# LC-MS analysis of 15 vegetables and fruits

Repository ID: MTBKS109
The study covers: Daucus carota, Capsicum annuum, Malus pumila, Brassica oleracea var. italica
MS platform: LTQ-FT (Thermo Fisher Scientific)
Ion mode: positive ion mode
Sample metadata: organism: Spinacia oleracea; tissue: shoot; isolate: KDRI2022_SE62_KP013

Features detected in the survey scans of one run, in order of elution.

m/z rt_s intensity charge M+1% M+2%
879.369 3823 1.8e4 - - -
683.160 3826 1.1e5 1 37 9
821.361 3826 5.3e4 1 56 -
471.346 3826 2.6e4 1 31 -
681.234 3826 2.2e4 - - -
642.266 3826 2.1e4 - - -
607.166 3826 1.9e4 - - -
345.060 3838 1.9e4 - - -
674.480 3838 1.6e4 - - -
316.284 3844 7.7e4 - - -
487.342 3844 5.5e4 1 29 -
552.236 3844 1.8e4 - - -
762.076 3844 1.6e4 - - -
675.305 3850 1.8e5 1 37 -
727.150 3850 1.1e5 1 38 -
625.254 3855 3.2e4 - - -
490.197 3866 2.0e4 - - -
585.270 3872 8.0e4 - - -
503.336 3872 5.9e4 1 30 -
828.437 3872 5.4e4 - - -
771.212 3872 5.0e4 - - -
457.331 3872 3.8e4 - - -
745.272 3872 3.4e4 - - -
679.367 3872 2.6e4 1 29 -
807.380 3872 2.0e4 - - -
728.271 3872 1.5e4 - - -
792.087 3882 2.7e4 - - -
750.202 3882 2.4e4 - - -
718.449 3882 1.5e4 - - -
345.060 3885 6.4e4 - - -
353.086 3885 4.3e4 - - -
675.748 3885 3.1e4 - - -
716.115 3885 2.9e4 2 61 -
697.408 3885 2.3e4 - - -
1001.474 3885 2.1e4 - - -
696.870 3885 2.0e4 1 55 -
735.097 3885 1.9e4 - - -
615.792 3885 1.5e4 - - -
697.455 3885 1.4e4 2 75 -
1012.421 3888 4.1e4 - - -
